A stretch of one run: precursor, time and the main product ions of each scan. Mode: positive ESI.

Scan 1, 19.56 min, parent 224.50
mass	57.069	69.069	77.037	81.070	91.053	93.069	109.097	119.085	121.026	129.070	133.100	145.101	149.022	150.025	155.070	159.064	165.060	177.125	204.142	205.159	206.162	207.161	209.101	211.172	217.104	219.177	220.182	222.115
norm. int.	11	7	9	6	8	9	6	10	12	6	6	16	100	8	7	14	7	6	6	36	10	12	7	7	10	9	19	9

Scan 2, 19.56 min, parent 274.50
mass	57.070	60.081	121.029	149.023	150.027	151.031	201.046	205.087	256.299
norm. int.	3	4	3	100	7	1	1	5	3

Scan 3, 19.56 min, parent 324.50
mass	89.060	91.054	98.985	112.897	113.062	114.892	147.082	149.025	151.099	163.079	219.058	227.205	279.093	281.245	291.261	296.301	301.141	302.150	303.159	304.302	305.282	307.248	311.258	312.336	313.095	313.272	317.117	318.125
norm. int.	10	12	11	21	9	12	39	10	19	12	15	11	11	11	10	11	51	13	15	25	34	11	13	10	10	11	100	13

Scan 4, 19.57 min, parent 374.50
mass	73.048	112.897	129.019	129.055	133.089	147.075	149.023	150.027	163.076	167.033	177.114	185.081	199.928	203.106	227.200	267.002	299.165	349.300	351.197	355.070	356.079	357.071	367.196	368.318	369.234	371.105	371.322	372.106
norm. int.	9	13	10	21	10	12	100	11	17	11	10	11	8	9	21	28	13	26	10	45	20	12	9	19	10	33	11	11

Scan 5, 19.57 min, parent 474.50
mass	112.893	147.066	207.034	221.085	227.204	281.051	295.106	336.693	338.695	341.019	342.020	343.016	369.126	370.117	429.091	430.096	431.095	437.348	438.366	443.306	445.118	446.119	447.120	452.335	454.373	459.171	461.262	465.334
norm. int.	17	19	14	29	12	13	17	12	11	79	25	15	28	12	55	28	17	16	14	12	100	45	21	11	22	12	11	12

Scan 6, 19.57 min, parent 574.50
mass	112.894	133.086	221.083	262.761	291.234	301.143	317.116	373.237	533.354	550.636	551.501	554.319	556.444	559.397	560.388	562.316	563.206	563.346	564.219	564.356	565.253	567.334	568.338	569.315	570.341	571.299	571.459	572.431
norm. int.	18	30	27	18	24	42	39	22	20	62	26	28	42	24	17	28	25	34	29	18	27	100	32	39	33	18	31	16

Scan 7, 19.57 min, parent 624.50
mass	221.084	266.995	281.047	336.686	338.693	355.070	356.067	357.064	371.104	400.989	600.484	603.236	604.402	605.438	606.416	609.436	610.184	611.183	611.353	612.178	612.354	613.184	613.346	614.179	615.209	617.428	618.427	619.361
norm. int.	15	10	13	5	7	46	20	13	6	7	5	12	7	14	11	11	100	55	28	44	12	20	5	8	5	22	8	6

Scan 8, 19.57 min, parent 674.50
mass	133.085	165.094	177.112	221.085	281.055	291.233	341.018	355.072	429.091	430.092	431.086	655.381	656.385	657.370	657.494	658.436	659.339	660.507	661.446	662.445	663.468	664.462	665.347	665.430	666.543	667.416	669.370	670.407
norm. int.	12	7	7	10	8	16	20	14	30	18	12	100	32	23	7	8	10	11	59	22	16	11	8	12	9	9	12	13

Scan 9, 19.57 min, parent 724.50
mass	133.086	177.113	291.233	334.699	336.697	558.487	560.480	700.413	701.399	702.417	703.418	704.427	705.491	706.487	707.478	708.481	709.408	709.491	718.543	719.508	720.350	720.452	720.563	721.177	721.374	721.536	722.505	724.505
norm. int.	2	3	2	2	2	2	2	11	17	9	5	2	15	9	3	9	2	4	4	4	3	3	2	2	2	5	100	16

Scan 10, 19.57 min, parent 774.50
mass	184.074	281.049	291.232	503.110	618.462	676.411	749.495	750.505	751.501	752.488	752.628	753.447	754.409	754.616	757.378	758.223	758.557	759.236	759.545	760.212	760.593	761.223	765.346	766.530	767.531	768.519	769.539	772.532
norm. int.	8	8	7	5	5	5	12	8	5	14	7	5	7	8	10	22	6	18	5	16	13	7	6	100	50	21	5	6

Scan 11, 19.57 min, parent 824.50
mass	184.074	355.064	444.697	576.591	800.510	801.318	802.677	803.629	805.612	806.579	807.542	810.563	811.555	812.579	813.577	814.396	814.549	815.698	816.524	816.706	817.263	817.482	818.429	819.347	819.541	819.695	821.547	822.542
norm. int.	11	11	10	8	9	8	9	15	8	13	9	100	58	19	10	8	9	9	11	8	10	19	15	14	8	10	10	14

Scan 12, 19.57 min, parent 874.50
mass	486.535	542.519	558.478	594.563	602.468	616.444	620.441	622.441	632.409	634.424	645.585	652.494	660.450	666.495	668.475	669.454	674.411	676.396	705.501	732.340	734.364	851.459	852.584	853.414	854.561	856.495	869.532	870.557
norm. int.	42	39	66	47	43	50	44	43	46	48	64	35	53	56	36	41	41	71	35	47	45	35	41	54	90	36	100	41

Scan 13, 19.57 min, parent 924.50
mass	632.430	636.408	680.377	691.426	692.369	694.372	696.370	710.349	712.341	745.376	756.305	780.288	784.276	805.320	814.334	821.284	830.263	840.245	842.242	882.204	884.231	905.514	906.237	908.258	912.519	914.549	922.006	922.666
norm. int.	26	25	20	25	47	60	33	21	48	29	34	26	20	20	22	25	21	20	34	28	30	19	65	26	21	21	100	37

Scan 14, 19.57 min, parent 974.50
mass	112.895	336.689	338.680	472.573	618.442	634.416	674.416	690.372	692.386	694.379	698.377	710.330	842.224	844.235	846.241	856.201	858.231	860.212	898.223	900.209	904.234	914.161	918.189	932.133	958.153	960.148	962.150	972.158
norm. int.	36	38	66	51	49	48	42	64	50	45	38	55	42	58	89	100	42	82	62	43	81	73	41	39	50	67	50	50

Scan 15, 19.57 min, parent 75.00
mass	50.014	51.022	53.002	53.038	54.042	55.054	56.048	57.037	58.027	58.067	59.048	60.047	60.082	61.029	61.035	65.037	67.054	68.049	69.043	70.064	72.044	72.080	73.064
norm. int.	2	7	13	13	1	1	9	2	4	4	100	5	8	7	2	4	4	2	19	6	1	6	3

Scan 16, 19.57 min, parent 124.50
mass	55.054	58.065	59.050	59.072	61.029	65.038	67.050	69.071	72.082	73.066	77.039	79.055	89.061	91.053	92.052	93.035	93.059	100.074	103.054	106.066	107.071	108.083	109.011	114.092	118.087	121.028	121.085	122.095
norm. int.	11	34	60	29	12	66	14	9	20	33	14	16	10	24	9	14	16	10	20	12	13	20	11	14	100	54	11	16

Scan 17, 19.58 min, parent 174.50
mass	59.048	65.037	73.064	77.037	79.053	81.069	91.054	95.083	102.089	107.047	117.062	121.028	123.077	123.118	133.063	135.044	135.103	149.022	150.024	152.143	153.128	158.092	158.153	159.096	163.039	163.123	170.095	172.097
norm. int.	10	16	25	12	10	10	12	10	12	12	13	14	11	11	14	32	24	100	27	10	10	17	85	14	17	13	19	22

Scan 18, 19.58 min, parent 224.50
mass	57.072	69.071	73.067	91.056	111.117	117.070	121.029	129.072	133.103	141.001	145.100	149.024	149.131	150.028	155.075	158.028	159.066	177.054	191.149	205.159	206.165	207.172	214.090	214.254	217.109	219.178	220.183	222.111
norm. int.	9	9	8	8	7	8	11	9	9	7	11	100	8	7	8	8	16	11	8	48	12	9	8	8	14	12	23	8

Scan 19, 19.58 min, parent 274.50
mass	57.070	60.081	121.030	149.024	150.028	151.029	201.047	205.086	255.173	256.301	270.279
norm. int.	3	4	4	100	7	1	1	5	1	3	2

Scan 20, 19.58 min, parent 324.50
mass	59.060	91.054	109.102	112.897	114.895	147.082	148.084	149.025	151.099	181.088	197.930	205.086	219.058	221.115	227.204	263.242	281.250	285.216	301.145	302.141	303.235	304.299	305.274	307.252	310.242	317.117	318.122	319.112
norm. int.	11	11	8	25	17	29	9	9	16	23	13	11	17	12	12	12	12	9	39	9	11	36	36	13	9	100	18	14

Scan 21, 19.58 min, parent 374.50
mass	112.896	129.053	133.091	147.074	149.023	163.075	167.033	185.080	227.200	251.043	266.994	299.160	319.295	336.329	341.088	349.296	354.253	355.071	356.073	359.219	363.319	365.281	367.263	368.317	369.240	371.098	371.323	372.097
norm. int.	11	16	12	10	100	25	12	14	15	12	19	14	11	11	10	31	10	47	17	11	10	10	17	23	12	29	11	12

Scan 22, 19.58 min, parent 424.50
mass	112.895	114.893	133.085	147.069	149.023	151.096	171.136	185.118	223.063	227.198	262.758	334.694	341.020	347.311	348.308	364.346	393.319	399.270	399.338	401.201	403.216	405.201	406.267	407.337	413.163	414.360	415.253	419.294
norm. int.	67	30	27	33	100	30	42	51	35	100	38	27	36	56	27	30	81	38	28	26	38	60	44	56	28	56	36	27

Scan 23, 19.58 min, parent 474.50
mass	112.896	147.067	207.033	221.084	227.198	295.102	324.988	336.692	338.691	341.017	342.022	343.022	369.122	429.096	430.091	431.095	445.123	446.118	447.119	448.126	455.307	457.279	459.278	460.309	461.309	462.144	465.352	472.335
norm. int.	23	35	18	19	18	20	17	17	16	100	44	22	20	54	35	17	98	37	30	16	17	15	34	22	17	24	19	15

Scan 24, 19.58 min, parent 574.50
mass	133.086	262.757	301.140	317.117	336.695	403.147	503.257	550.633	551.243	551.358	551.630	552.639	553.211	554.304	556.440	557.426	559.114	560.218	560.381	563.212	563.335	564.214	564.354	567.339	568.336	569.273	570.321	570.453
norm. int.	18	25	38	24	27	24	23	44	35	28	22	21	26	27	30	22	20	22	28	32	39	20	24	100	30	22	22	24

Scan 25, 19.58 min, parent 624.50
mass	133.085	221.084	266.998	281.051	336.691	355.069	356.070	357.063	400.983	593.154	603.233	604.240	610.183	610.525	611.181	611.359	612.178	612.372	613.183	613.331	614.182	615.185	616.470	617.253	617.425	618.430	620.450	621.420
norm. int.	9	19	10	21	6	68	24	10	9	8	14	7	100	6	79	33	49	6	27	9	11	9	6	6	21	20	6	14

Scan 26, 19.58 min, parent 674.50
mass	112.896	133.087	177.114	221.086	281.054	291.234	295.106	341.021	342.021	355.066	429.089	430.088	431.092	643.436	655.378	656.381	657.389	660.293	661.445	662.454	663.467	664.468	665.368	665.470	666.364	669.340	670.639	672.462
norm. int.	5	8	7	8	6	7	6	11	6	5	21	9	8	5	100	34	16	6	38	17	10	7	6	6	5	6	5	5

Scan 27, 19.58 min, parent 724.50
mass	112.895	133.088	260.760	291.234	336.692	662.399	700.412	701.255	701.414	702.413	703.415	703.534	704.519	705.133	705.489	706.489	707.503	708.492	709.461	711.338	712.352	713.400	714.393	717.353	720.221	721.620	722.509	724.511
norm. int.	2	5	3	3	2	2	14	3	17	8	5	3	4	3	12	11	3	4	4	4	3	4	4	3	2	4	100	16

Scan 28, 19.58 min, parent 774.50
mass	184.073	281.049	282.055	334.698	336.694	749.508	750.506	752.503	754.535	757.427	758.229	758.426	758.563	759.227	759.537	760.230	760.459	760.566	761.197	761.517	762.221	763.488	765.349	766.420	766.528	767.533	768.536	769.478
norm. int.	7	8	5	8	7	17	6	7	8	6	35	8	8	25	6	23	9	5	5	6	5	7	5	5	100	57	15	8

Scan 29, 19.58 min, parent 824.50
mass	262.760	336.692	355.075	505.112	528.532	577.534	606.635	624.629	631.576	694.377	696.373	795.528	801.430	801.524	802.408	804.550	808.517	809.492	810.272	810.557	811.551	812.562	813.587	815.700	817.455	818.320	820.531	824.512
norm. int.	7	6	14	6	6	6	10	8	7	8	9	7	7	10	10	9	8	13	10	100	46	18	21	10	10	11	6	13

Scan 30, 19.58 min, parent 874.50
mass	486.547	528.544	544.506	560.489	604.455	616.446	618.445	620.446	648.530	659.461	660.428	666.494	668.487	671.438	676.402	678.398	680.404	702.559	724.392	736.353	766.342	838.505	852.336	854.582	855.590	857.568	863.517	868.558
norm. int.	44	39	60	45	58	50	95	80	41	68	63	44	54	59	64	49	57	40	41	41	63	74	44	100	67	39	50	39

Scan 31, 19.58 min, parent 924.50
mass	336.694	544.524	560.485	634.413	636.404	690.378	692.376	694.372	696.364	708.363	710.340	712.346	714.343	752.343	768.305	770.320	780.292	812.299	826.258	842.240	907.247	908.254	909.254	911.312	920.515	921.997	922.610	922.957
norm. int.	16	15	14	19	19	22	40	19	16	16	25	16	13	14	12	12	16	15	23	21	15	15	14	17	17	100	22	12

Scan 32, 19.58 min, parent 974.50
mass	470.573	560.464	616.432	674.401	690.380	692.375	696.383	706.363	710.360	712.346	770.321	772.304	842.225	844.230	856.228	858.205	898.193	900.205	914.177	918.186	920.188	954.603	956.185	958.167	962.155	964.152	970.154	972.127
norm. int.	34	47	49	43	52	46	41	44	59	57	41	41	38	48	48	34	49	37	87	100	67	40	71	53	30	46	31	51

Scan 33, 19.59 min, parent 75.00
mass	50.014	51.023	53.001	53.038	56.053	57.034	58.034	58.064	59.049	60.050	60.082	61.027	61.057	65.037	69.043	70.063	72.042	72.079	73.060
norm. int.	4	9	16	9	4	4	5	7	100	6	2	7	1	6	23	8	2	8	4

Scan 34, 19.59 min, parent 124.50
mass	53.039	55.054	57.071	58.065	59.048	59.072	65.038	69.071	72.080	73.065	77.038	79.054	81.068	89.060	91.054	92.050	93.057	106.064	107.072	108.082	109.100	114.093	118.087	119.088	120.082	121.029	122.032	122.097
norm. int.	7	7	7	60	34	15	46	6	21	34	14	10	11	7	8	7	20	8	7	17	7	10	100	14	13	42	7	14

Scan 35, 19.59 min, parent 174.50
mass	65.038	73.066	81.070	91.054	93.066	102.092	107.079	112.896	118.084	121.029	130.066	135.044	135.102	143.070	149.025	150.028	153.131	156.088	157.086	158.097	158.154	159.160	161.098	163.040	163.120	170.101	171.103	172.107
norm. int.	17	24	10	12	13	13	9	11	10	14	14	32	14	11	79	18	10	8	14	9	100	13	8	12	12	23	10	12

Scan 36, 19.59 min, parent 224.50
mass	57.071	121.030	121.102	129.070	131.083	135.114	145.103	147.122	149.026	150.029	155.077	159.067	165.057	173.085	177.057	177.130	195.138	197.085	205.162	206.164	207.174	208.170	209.094	211.174	214.255	217.112	220.183	222.118
norm. int.	9	14	7	8	9	7	10	8	100	14	7	16	7	10	10	9	7	9	51	8	13	8	8	7	7	14	19	7

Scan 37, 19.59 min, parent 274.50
mass	57.071	60.082	112.898	121.029	149.024	150.028	151.028	201.045	205.086	256.300	270.283
norm. int.	4	4	1	3	100	11	1	1	7	4	2

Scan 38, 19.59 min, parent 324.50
mass	91.055	112.895	114.893	119.085	133.088	147.081	151.096	181.087	221.132	227.200	279.159	295.223	300.352	301.140	304.297	305.271	307.159	307.257	310.233	313.204	313.269	314.275	317.115	318.116	319.276	320.111	320.302	321.273
norm. int.	11	24	12	12	12	35	23	25	13	13	14	14	17	39	55	34	13	14	12	16	12	15	100	24	14	11	11	11

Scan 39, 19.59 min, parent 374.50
mass	112.897	129.055	133.094	149.023	163.077	167.034	185.082	199.927	227.197	259.158	266.999	281.053	295.160	299.160	309.282	321.192	349.295	353.265	355.075	356.073	357.089	363.307	365.154	366.312	368.314	370.142	371.102	371.314
norm. int.	12	15	13	100	28	23	13	11	19	13	30	22	14	22	18	12	51	14	37	14	11	12	19	13	23	12	21	16

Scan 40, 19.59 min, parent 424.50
mass	112.896	149.023	185.115	227.200	262.759	295.096	334.699	336.323	347.318	364.343	393.321	394.316	395.392	399.242	406.278	407.189	407.333	409.375	410.349	412.125	413.166	413.264	414.314	415.234	419.216	419.319	420.334	422.256
norm. int.	66	69	63	62	40	38	36	43	50	47	100	38	34	62	46	36	39	33	33	39	35	55	49	95	48	55	38	35

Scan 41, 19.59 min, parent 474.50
mass	112.897	133.087	147.067	207.034	221.084	260.761	262.761	281.050	336.693	341.020	342.022	343.020	429.089	430.093	431.091	433.232	441.324	445.115	446.122	447.123	451.364	453.217	454.378	457.264	462.146	462.283	463.143	465.248
norm. int.	27	15	21	18	24	16	18	22	25	89	23	26	51	22	31	15	16	100	40	16	29	19	15	16	24	20	18	15

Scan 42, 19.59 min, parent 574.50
mass	133.085	262.752	301.138	317.116	336.699	369.122	537.448	543.340	550.621	551.351	551.477	551.631	552.213	552.310	556.436	559.310	560.392	561.330	563.205	564.235	565.293	565.384	567.324	568.329	569.344	570.340	571.359	572.390
norm. int.	34	24	46	63	22	28	22	22	82	27	32	30	22	30	23	23	36	54	53	23	33	44	100	39	30	22	49	38

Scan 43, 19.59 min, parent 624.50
mass	133.084	221.084	247.205	266.997	281.049	291.222	355.066	356.066	357.069	358.065	371.105	400.987	470.567	603.239	604.244	604.394	605.426	607.457	610.179	611.181	611.348	612.177	612.353	613.182	614.175	617.430	618.429	620.438
norm. int.	7	23	6	7	17	6	59	18	13	6	8	9	7	8	8	13	8	8	100	66	49	57	16	22	9	19	17	7

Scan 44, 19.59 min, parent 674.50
mass	112.897	133.085	147.065	177.114	221.085	291.232	341.015	343.022	355.073	429.084	430.093	431.088	535.319	600.476	655.378	656.388	657.324	657.391	658.384	659.368	661.449	662.451	663.447	664.466	665.441	668.480	669.357	669.488
norm. int.	5	10	5	7	7	11	12	5	11	18	7	8	6	5	100	37	5	19	5	5	39	13	12	10	5	8	7	8

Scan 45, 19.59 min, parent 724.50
mass	133.086	177.113	291.232	569.536	700.402	701.233	701.405	701.510	702.408	703.403	705.480	706.477	707.484	708.482	709.493	710.368	711.373	712.419	713.409	715.467	716.504	717.472	718.429	719.564	720.524	720.672	721.560	722.505
norm. int.	2	3	4	2	17	3	23	4	5	6	16	7	4	9	3	3	3	5	6	4	3	4	4	4	3	3	8	100

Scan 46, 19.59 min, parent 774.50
mass	133.082	184.075	281.049	336.687	484.542	503.106	586.752	708.348	749.498	750.469	752.525	753.448	758.216	759.220	759.383	759.549	760.221	760.596	761.250	762.386	763.214	763.391	766.528	767.534	768.510	769.486	771.395	772.272
norm. int.	4	8	9	6	5	8	5	7	5	9	13	5	30	26	9	8	18	11	7	4	8	9	100	52	9	6	7	8

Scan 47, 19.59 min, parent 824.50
mass	355.072	444.686	571.634	573.601	626.620	664.440	684.592	732.558	744.495	793.525	801.476	802.455	803.300	804.465	804.762	806.571	810.546	811.552	812.541	813.489	815.700	816.683	817.486	819.351	819.456	820.323	820.568	824.490
norm. int.	10	12	12	11	10	10	11	13	11	21	10	20	13	16	12	25	100	52	19	13	22	25	18	15	11	21	12	12

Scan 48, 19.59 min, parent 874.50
mass	486.551	488.556	544.508	558.499	560.479	562.480	599.505	600.469	602.469	620.441	624.417	634.437	645.558	666.484	671.459	674.404	680.406	736.403	854.607	855.216	855.504	855.609	861.526	862.553	864.619	865.510	865.779	868.591
norm. int.	36	31	29	29	33	39	29	32	42	60	31	27	30	48	42	56	26	34	91	27	36	100	27	27	41	45	28	36

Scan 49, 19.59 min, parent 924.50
mass	618.450	620.432	634.419	690.378	692.377	694.372	708.345	710.332	712.336	750.329	754.333	766.308	768.298	770.304	786.267	812.286	824.269	825.306	832.236	842.221	886.260	901.433	903.638	906.240	908.253	908.658	920.569	922.008
norm. int.	17	18	17	17	42	30	24	27	20	21	18	24	18	26	14	13	16	13	16	18	14	20	14	14	31	17	20	100

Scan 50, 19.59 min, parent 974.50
mass	548.483	616.448	632.406	690.374	692.374	694.383	696.372	708.347	710.336	712.345	828.260	840.243	844.251	846.235	858.254	860.214	862.223	898.201	900.202	904.200	910.171	916.198	918.168	955.205	956.163	958.140	962.657	972.136
norm. int.	48	47	41	52	90	56	39	89	59	41	54	67	67	79	45	48	60	56	100	39	39	39	57	47	47	56	40	45

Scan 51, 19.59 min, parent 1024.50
mass	470.562	562.466	638.413	678.430	696.384	708.351	710.347	712.321	760.372	872.248	958.167	972.139	976.101	992.128	1001.746	1004.083	1005.030	1006.064	1006.597	1007.664	1008.070	1010.082	1012.067	1012.503	1018.553	1019.435	1020.166	1022.095
norm. int.	27	68	32	36	39	70	22	28	23	28	79	30	53	40	30	37	27	100	27	80	40	20	53	33	41	27	60	61

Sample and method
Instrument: TripleTOF 5600+
Study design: Serum metabolomics of patients with non-alcoholic steatohepatitis (NASH) and patients with hepatocellular carcinoma arising on a NASH background (NASH-HCC). The study looks for metabolites and pathways that separate the two groups.
Run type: blank
Method: SWATH positive mode
Title: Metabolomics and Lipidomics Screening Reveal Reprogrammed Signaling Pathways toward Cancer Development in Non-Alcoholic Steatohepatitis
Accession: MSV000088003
